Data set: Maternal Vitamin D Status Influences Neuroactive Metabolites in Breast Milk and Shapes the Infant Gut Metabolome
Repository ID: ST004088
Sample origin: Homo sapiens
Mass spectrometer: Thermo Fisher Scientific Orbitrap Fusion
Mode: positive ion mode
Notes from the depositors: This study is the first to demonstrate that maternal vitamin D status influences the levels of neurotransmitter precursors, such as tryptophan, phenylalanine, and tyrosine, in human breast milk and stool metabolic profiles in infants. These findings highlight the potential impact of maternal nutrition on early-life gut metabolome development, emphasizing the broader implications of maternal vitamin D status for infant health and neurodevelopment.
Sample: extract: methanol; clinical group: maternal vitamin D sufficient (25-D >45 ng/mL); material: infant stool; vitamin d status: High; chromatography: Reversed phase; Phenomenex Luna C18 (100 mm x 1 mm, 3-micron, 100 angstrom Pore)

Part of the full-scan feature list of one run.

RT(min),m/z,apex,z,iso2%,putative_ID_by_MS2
1.24,128.019,6.1e5,-,-,
1.30,110.009,1.5e6,-,-,
1.31,128.019,3.1e6,-,-,
1.32,151.035,2.0e6,-,-,
1.32,123.040,1.0e6,1,-,
1.37,123.040,1.4e6,1,14,
1.38,128.019,4.5e6,1,14,
1.38,151.035,3.0e6,1,14,
1.38,110.009,2.0e6,1,13,
1.38,100.024,1.0e6,1,17,
1.38,125.986,8.0e5,1,-,
1.38,130.086,7.3e5,-,-,C6H12NO2+
1.38,129.020,4.8e5,-,-,
1.38,156.014,4.5e5,1,16,
1.38,132.998,4.2e5,1,14,
1.38,152.036,3.8e5,1,6,
1.38,143.997,2.5e5,1,-,
1.38,111.010,2.4e5,1,3,
1.39,218.984,2.6e5,1,-,
1.40,265.016,1.8e5,1,31,
1.41,128.019,4.3e6,-,-,
1.41,241.999,6.4e5,1,30,
1.41,105.003,4.9e5,1,-,
1.41,223.989,3.6e5,1,28,
1.41,167.013,1.7e5,1,-,
1.42,239.967,2.3e5,1,17,
1.45,112.087,8.7e5,1,-,C5H9N3 [M+H]+
1.45,188.176,3.2e5,1,-,N1-Acetylspermidine; C9H21N3O [M+H]+
1.49,130.086,1.4e6,-,-,C6H12NO2+
1.49,224.052,2.3e5,1,15,
1.49,215.088,2.1e5,1,17,
1.50,147.113,2.5e6,-,-,
1.51,110.071,6.5e5,1,-,C5H8N3+
1.52,104.107,4.1e6,-,-,
1.52,388.342,1.7e5,-,-,C22H46NO4+
1.53,204.957,2.0e5,1,13,
1.54,156.077,5.3e6,1,-,histidine; C6H9N3O2 [M+H]+
1.54,393.297,1.5e6,1,3,
1.54,272.944,2.7e5,1,-,
1.55,226.951,5.8e5,1,-,
1.55,191.077,3.7e5,-,-,
1.55,216.015,2.1e5,1,7,
1.56,178.059,6.9e5,1,-,
1.56,200.041,5.5e5,1,-,
1.56,409.271,5.4e5,1,8,
1.56,242.925,4.1e5,1,7,
1.56,169.095,3.2e5,1,-,
1.58,104.107,4.3e6,1,-,
1.58,147.113,2.2e6,-,-,
1.60,104.107,4.2e6,1,-,
1.60,131.118,2.2e6,-,-,
1.61,244.165,2.0e5,1,-,
1.62,114.091,2.4e6,-,-,
1.62,104.071,8.3e5,1,-,
1.64,162.112,3.2e5,-,-,C7H16NO3+
1.65,131.118,1.3e7,-,-,
1.65,146.118,3.8e6,1,-,C7H16NO2+
1.65,253.129,2.5e5,-,-,
1.65,115.095,2.4e5,-,-,
1.65,153.100,1.8e5,1,-,
1.66,130.050,1.2e6,-,-,
1.66,183.074,1.8e5,-,-,
1.67,177.087,9.0e5,1,-,
1.68,148.060,8.9e6,-,-,
1.68,114.091,6.4e6,1,-,C6H12NO+
1.68,120.066,5.4e5,-,-,
1.68,102.055,3.2e5,-,-,
1.70,131.118,2.2e7,1,-,N-acetylputrescine; C6H14N2O [M+H]+
1.70,161.092,3.5e6,1,-,C6H13N2O3+
1.70,170.042,3.9e5,1,-,
1.70,276.155,1.8e5,1,-,C11H22N3O5+
1.71,130.050,8.0e6,-,-,
1.71,114.091,6.9e6,1,-,C6H12NO+
1.76,157.061,9.8e5,1,-,
1.76,203.053,6.0e5,1,-,
1.76,189.123,4.9e5,1,-,
1.76,106.050,2.0e5,-,-,C3H8NO3+
1.77,120.066,1.5e6,1,-,C4H10NO3+
1.77,460.363,2.7e5,1,4,
1.78,154.097,2.9e6,1,-,N-Acetylhistamine; C7H11N3O [M+H]+
1.78,246.108,1.5e6,1,1,
1.78,159.076,1.5e6,1,1,C6H11N2O3+
1.78,147.077,5.4e5,1,-,
1.78,134.045,3.7e5,-,-,Aspartic acid; C4H7NO4 [M+H]+
1.79,148.060,4.6e7,-,-,
1.79,130.050,1.3e7,1,1,
1.79,176.103,2.1e6,1,-,Citrulline; C6H13N3O3 [M+H]+
1.79,264.119,1.4e6,1,2,C9H18N3O6+
1.79,295.113,5.4e5,1,-,C10H19N2O8+
1.79,141.066,3.1e5,1,-,
1.79,273.075,1.8e5,1,-,
1.80,102.055,1.4e6,1,-,
1.81,166.053,2.7e5,-,-,Methionine sulfoxide; C5H11NO3S [M+H]+
1.82,149.064,2.3e6,1,-,
1.82,198.087,2.1e6,1,-,N-Acetylhistidine; C8H11N3O3 [M+H]+
1.82,131.053,5.5e5,-,-,
1.82,518.368,2.8e5,1,7,
1.82,328.124,2.2e5,1,-,
1.84,173.092,2.5e5,-,-,
1.85,130.050,1.1e7,-,-,
1.86,148.060,3.8e7,-,-,
1.89,148.064,2.2e5,-,-,
1.89,203.139,2.2e5,1,-,
1.90,145.133,4.8e7,1,-,
1.91,116.071,4.2e6,1,-,
1.91,128.107,3.1e6,1,-,C7H14NO+
1.91,146.131,3.4e5,1,-,
1.91,310.113,3.5e5,-,-,
1.91,175.108,3.4e5,-,-,
1.92,116.071,4.2e6,1,-,
1.95,369.150,2.0e6,1,3,C13H25N2O10+
1.95,222.097,1.5e6,1,1,
1.95,173.092,8.5e5,1,-,C7H13N2O3+
1.95,203.103,6.4e5,1,-,
1.95,256.093,4.2e5,1,-,C10H14N3O5+
1.96,531.202,3.9e5,1,5,C19H35N2O15+
1.97,130.050,6.9e6,-,-,
1.98,186.076,6.1e5,1,-,
1.98,138.055,4.2e5,1,-,
1.98,139.050,3.0e5,-,-,
1.99,204.087,1.8e6,1,-,C8H14NO5+
1.99,384.150,3.5e5,1,-,
2.00,145.133,2.7e7,-,-,
2.00,118.086,2.4e6,-,-,
2.02,121.065,4.0e6,-,-,
2.03,636.233,1.7e6,1,8,
2.03,348.176,7.3e5,1,-,C14H26N3O7+
2.07,309.118,3.9e5,-,-,
2.08,118.086,1.4e7,1,-,C5H12NO2+
2.08,119.090,6.6e5,1,-,
2.08,488.394,3.7e5,1,6,
2.09,121.065,8.6e6,1,-,C8H9O+
2.09,606.259,2.6e6,1,7,
2.09,489.180,2.1e6,1,5,
2.09,159.149,2.1e6,1,-,
2.09,138.091,1.6e6,1,-,C8H12NO+
2.09,187.108,1.5e6,1,-,
2.09,189.123,1.1e6,1,-,
2.09,343.123,1.0e6,-,-,
2.09,325.113,5.3e5,1,-,
2.09,230.186,5.1e5,1,-,
2.09,168.113,2.8e5,1,-,
2.09,471.170,2.5e5,1,-,
2.09,312.129,2.4e5,1,-,
2.09,227.103,2.2e5,1,-,
2.09,626.264,1.8e5,1,-,
2.09,282.119,1.7e5,-,-,
2.10,217.118,1.4e6,1,-,
2.11,434.188,2.9e6,1,8,
2.11,511.163,5.5e5,1,4,
2.11,506.207,2.1e5,1,-,
2.14,150.058,1.7e6,-,-,
2.17,244.079,1.9e5,1,-,
2.17,190.107,1.9e5,-,-,C8H16NO4+
2.18,150.058,2.5e6,-,-,Methionine; C5H11NO2S [M+H]+
2.20,118.086,3.1e6,-,-,
2.21,133.032,8.0e5,-,-,
2.21,231.097,3.6e5,1,-,C9H15N2O5+
2.28,172.977,1.8e5,-,-,
2.33,118.086,1.6e6,-,-,
2.37,277.103,3.8e5,1,-,.gamma.-Glutamyl-L-glutamic Acid; C10H16N2O7 [M+H]+
2.47,310.113,1.6e6,1,2,C11H20NO9+
2.49,274.092,4.0e5,1,-,C11H16NO7+
2.50,292.103,3.9e5,1,-,C11H18NO8+
2.82,150.058,2.1e6,-,-,Methionine; C5H11NO2S [M+H]+
2.84,180.066,2.0e5,-,-,C9H10NO3+
2.86,231.097,2.1e5,1,-,
2.89,150.058,2.6e6,1,4,Methionine; C5H11NO2S [M+H]+
2.89,133.032,8.9e5,1,4,
2.90,121.065,1.6e6,-,-,
2.92,124.039,1.1e6,-,-,
2.92,217.118,7.0e5,1,-,H-thr-pro-oh; C9H16N2O4 [M+H]+
2.92,638.231,2.0e5,1,-,
2.92,511.163,1.9e5,-,-,
2.93,325.113,2.7e5,1,-,
2.95,343.123,6.9e5,1,3,C12H23O11+
2.95,489.180,1.8e6,1,4,
2.96,121.065,4.3e6,1,-,C8H9O+
2.96,159.149,9.4e5,1,-,C3:0 Cadaverine; C8H18N2O [M+H]+
2.96,113.035,9.0e5,1,-,
2.96,138.091,7.7e5,1,-,C8H12NO+
2.96,166.072,7.2e5,1,-,C6H8N5O+
2.96,190.107,5.9e5,1,-,C8H16NO4+
2.96,309.118,2.3e5,1,-,
2.96,283.042,2.0e5,1,9,
2.97,124.039,3.6e6,1,-,
2.97,189.087,3.5e5,1,-,
2.97,221.095,1.8e5,-,-,
3.00,124.039,3.3e6,-,-,
3.00,121.065,3.0e6,-,-,C8H9O+
3.03,148.097,4.0e5,1,-,C6H14NO3+
3.07,137.046,4.0e6,-,-,
3.07,132.102,7.7e5,-,-,
3.10,132.102,2.4e6,-,-,
3.14,137.046,7.2e6,-,-,
3.15,132.102,5.7e6,-,-,
3.16,138.049,3.9e5,1,-,
3.21,318.119,2.3e5,1,-,
3.24,123.044,2.0e5,-,-,
3.25,132.102,8.6e6,-,-,
3.25,165.055,9.0e5,1,-,
3.25,136.076,6.7e5,1,-,C8H10NO+
3.26,182.081,4.0e6,1,-,C9H12NO3+
3.38,132.102,8.0e6,-,-,
3.47,132.102,1.2e7,1,-,
3.47,130.050,8.9e5,-,-,
3.48,162.076,1.7e5,-,-,C6H12NO4+
3.49,133.105,7.4e5,1,-,
3.49,502.409,2.1e5,1,-,C28H56NO6+
3.53,132.102,1.2e7,-,-,
3.56,130.050,1.2e6,-,-,
3.59,132.102,9.0e6,-,-,
3.67,153.041,2.4e6,-,-,
3.69,130.050,8.7e5,-,-,
3.71,132.102,4.4e6,-,-,
3.93,190.071,1.4e6,1,1,
3.93,172.060,2.7e5,1,-,C7H10NO4+
4.02,290.980,4.2e5,-,-,
4.07,407.998,2.6e5,-,-,
4.20,435.192,7.5e5,1,-,
4.20,436.184,3.7e5,-,-,
4.29,434.188,5.4e6,-,-,
5.19,127.050,6.3e5,-,-,Thymine; C5H6N2O2 [M+H]+
5.26,127.050,7.2e5,-,-,Thymine; C5H6N2O2 [M+H]+
5.58,167.055,1.8e5,-,-,
5.86,199.060,1.7e5,-,-,C9H11O5+
5.90,215.139,2.1e5,-,-,Valylproline; C10H18N2O3 [M+H]+
6.77,141.959,2.7e5,-,-,
6.77,257.113,2.3e5,-,-,
6.79,120.081,5.1e5,-,-,
6.84,120.081,1.1e6,-,-,
6.99,120.081,5.4e6,-,-,C8H10N+
7.05,166.086,1.7e7,-,-,
7.09,121.084,5.5e5,-,-,
7.12,120.081,8.5e6,1,-,C8H10N+
7.16,166.086,2.1e7,1,-,
7.16,149.060,1.9e5,-,-,
7.16,120.081,9.1e6,1,-,C8H10N+
7.16,103.054,3.4e5,1,-,
7.26,120.081,6.8e6,-,-,
7.34,120.081,4.2e6,-,-,
7.73,247.129,1.2e6,1,-,
8.53,409.157,2.8e5,1,-,
8.77,173.128,5.9e5,1,-,N-(4-acetamidobutyl)acetamide; C8H16N2O2 [M+H]+
9.19,434.189,1.9e5,2,-,
9.21,279.134,6.2e5,1,-,tyrosyl-proline; C14H18N2O4 [M+H]+
9.59,231.134,2.8e5,-,-,
9.69,479.187,2.7e5,1,4,
9.81,229.154,1.1e6,1,1,C11H21N2O3+
9.86,256.085,2.6e5,1,5,
9.91,211.108,3.6e5,1,-,C10H15N2O3+
9.93,195.123,2.9e5,-,-,
9.94,220.118,5.2e6,1,1,pantothenic acid; C9H17NO5 [M+H]+
9.95,466.160,1.8e5,1,13,
9.97,206.100,4.3e5,-,-,
10.00,424.207,1.9e5,1,-,
10.03,459.718,1.7e5,2,-,
10.05,205.097,7.9e6,1,1,
10.05,188.070,7.5e6,1,1,
10.05,146.060,2.6e5,-,-,
10.18,296.214,1.1e6,2,-,
10.22,113.964,3.3e5,-,-,
10.27,245.186,1.8e5,1,-,
10.31,195.131,2.8e5,2,-,
10.41,202.139,4.5e5,2,-,
10.43,187.144,1.4e6,1,-,N-(5-acetamidopentyl)acetamide; C9H18N2O2 [M+H]+
10.43,249.123,4.2e5,1,-,C13H17N2O3+
10.49,167.045,1.4e6,1,1,C7H7N2O3+
10.58,195.131,3.4e5,2,-,
10.58,281.099,2.7e5,1,-,
10.60,261.144,1.1e6,1,1,gamma-Glutamylleucine; C11H20N2O5 [M+H]+
10.66,202.139,4.9e5,2,-,
10.68,325.052,4.0e5,1,-,N;N'-Diacetyl-L-cystine; C10H16N2O6S2 [M+H]+
10.70,245.149,5.1e5,1,-,C11H21N2O4+
10.74,284.207,5.9e5,1,-,
10.75,239.149,6.1e5,1,1,C10H23O6+
10.82,326.037,9.6e5,1,9,
10.83,234.134,1.9e5,1,-,Hopantenic acid; C10H19NO5 [M+H]+
10.86,261.144,2.6e6,1,1,C11H21N2O5+
10.87,476.187,1.8e5,1,4,C19H30N3O11+
10.88,347.145,5.1e5,1,2,
10.91,263.139,5.2e5,-,-,
11.12,437.700,2.1e5,2,-,
11.20,328.233,6.6e5,-,-,
11.20,283.175,6.5e5,1,1,
11.20,300.202,2.5e5,1,-,C12H26O7 [M+NH4]+
11.22,114.091,2.2e5,1,-,
11.23,160.097,4.7e5,1,-,
11.23,303.170,1.7e5,1,-,
11.25,295.128,2.0e6,1,1,
11.32,623.776,2.2e5,1,-,
11.34,224.134,2.4e5,2,-,
11.35,192.069,2.7e5,1,5,C7H14NO3S+
11.36,550.747,7.1e5,2,-,
11.42,218.102,1.8e5,1,-,
11.43,231.170,2.4e5,1,-,C11H23N2O3+
11.46,393.151,2.1e5,-,-,
11.50,302.150,2.8e5,1,-,C16H20N3O3+
11.55,372.259,8.4e5,1,2,
11.55,327.201,6.8e5,1,-,C14H30O8 [M+H]+
11.55,344.228,5.8e5,1,3,C14H30O8 [M+NH4]+
11.56,306.137,2.6e5,1,6,
11.59,375.261,2.1e5,2,-,
11.60,303.170,3.5e5,1,3,
11.66,182.190,2.6e5,-,-,
11.68,252.143,1.7e5,2,-,
11.75,312.217,9.2e5,1,1,CAR 10:2; C17H29NO4 [M+H]+
11.76,217.122,1.1e6,2,-,
11.77,433.236,1.8e5,1,5,
11.79,416.285,5.5e5,1,3,
11.79,371.227,6.2e5,1,2,
11.79,388.254,5.2e5,1,3,
11.81,347.124,2.3e5,1,-,C17H19N2O6+
11.82,180.102,1.7e5,1,-,
11.84,377.145,5.8e5,1,2,Riboflavin; C17H20N4O6 [M+H]+
12.02,415.253,5.3e5,1,3,
12.02,432.280,4.9e5,1,5,C18H42NO10+
12.02,343.082,2.1e5,1,6,
12.03,460.311,4.5e5,1,-,
12.08,345.181,2.7e5,1,-,
12.18,536.289,1.7e5,-,-,
12.20,459.279,4.6e5,1,-,
12.20,376.178,3.9e5,1,5,C17H30NO6S+
12.21,476.306,4.0e5,1,4,
12.23,504.337,3.8e5,-,-,
12.23,550.305,2.1e5,1,5,
12.26,323.160,4.1e5,1,-,C16H23N2O5+
12.26,272.140,1.8e5,2,-,
12.31,347.124,3.4e5,1,-,C17H19N2O6+
12.35,218.130,2.5e5,2,-,
12.39,607.311,1.0e6,1,-,
12.39,503.306,3.8e5,1,-,
12.39,520.332,3.5e5,1,-,C22H50NO12+
12.39,548.363,2.8e5,1,-,
12.44,240.143,2.9e5,2,-,
12.47,190.050,8.1e5,1,1,C10H8NO3+
12.47,205.079,2.5e5,-,-,
12.54,252.143,5.8e5,2,-,
12.56,468.248,6.5e6,1,3,
12.56,547.332,2.6e5,1,6,
12.56,564.358,2.5e5,1,6,C24H54NO13+
12.61,174.112,2.2e5,1,-,
12.65,318.076,2.0e5,1,-,
12.68,416.373,2.0e5,1,4,
12.72,323.160,3.0e6,1,-,
12.72,182.081,5.1e5,1,-,
12.73,164.071,2.0e5,1,-,C9H10NO2+
12.73,232.118,1.9e5,1,-,
12.80,639.301,1.9e5,1,9,
12.93,303.170,1.9e5,-,-,C17H23N2O3+
12.95,222.185,2.6e5,1,-,C14H24NO+
13.05,167.070,2.9e5,1,-,C9H11O3+
13.06,253.151,1.7e6,2,-,
13.09,591.316,3.2e7,1,5,
13.10,322.618,1.9e5,1,-,
13.16,424.190,2.2e5,1,6,
13.20,319.129,2.1e5,1,-,C16H19N2O5+
13.22,266.102,6.4e5,-,-,
13.24,307.165,8.6e5,1,1,C16H23N2O4+
13.35,457.183,3.5e5,1,3,
13.36,208.097,7.9e5,1,-,N-acetylphenylalanine; C11H13NO3 [M+H]+
13.36,120.081,2.5e5,1,-,
13.37,166.086,2.3e5,1,-,
13.41,633.291,2.7e5,1,8,
13.43,321.144,2.4e5,1,-,C16H21N2O5+
13.45,561.230,2.9e5,1,5,
13.45,545.312,1.9e5,1,-,
13.57,247.108,2.2e5,1,-,N-Acetyltryptophan; C13H14N2O3 [M+H]+
13.57,537.389,2.1e5,1,8,C30H53N2O6+
13.59,319.129,1.9e5,1,-,C16H19N2O5+
13.65,256.145,3.5e5,2,-,
13.71,244.145,5.5e5,2,-,
13.75,546.353,5.1e5,1,7,His-CA; C30H47N3O6 [M+H]+
13.75,321.144,2.1e5,1,-,C16H21N2O5+
13.79,290.142,2.3e5,1,5,C13H24NO4S+
13.87,337.176,1.9e5,1,-,C17H25N2O5+
14.06,486.223,2.5e5,1,5,
14.10,257.153,3.1e6,2,-,
14.11,513.299,1.8e5,1,5,
14.14,146.060,1.5e6,1,-,C9H8NO+
14.14,245.655,2.1e5,-,-,
14.17,245.153,8.2e5,-,-,
14.19,319.165,2.6e6,1,1,C17H23N2O4+
14.28,301.118,1.8e5,1,-,C16H17N2O4+
14.29,333.144,2.0e5,1,-,C17H21N2O5+
14.34,423.274,5.4e5,1,4,C24H39O6+
14.35,335.160,2.1e5,1,-,C17H23N2O5+
14.38,319.165,2.8e6,1,1,C17H23N2O4+
14.50,403.224,4.4e5,2,-,
14.52,304.158,1.9e5,1,5,C14H26NO4S+
14.53,258.161,2.6e5,2,-,
14.55,405.263,3.2e5,1,4,C24H37O5+
14.59,183.078,1.0e6,1,1,C6H15O4P [M+H]+
14.65,466.200,1.7e5,1,4,
14.69,154.990,2.0e5,-,-,
14.80,389.268,2.4e6,1,3,
14.80,371.257,2.0e6,1,4,
14.80,407.279,1.1e6,1,4,
14.80,442.316,2.4e5,1,4,
14.81,353.247,5.4e5,1,4,
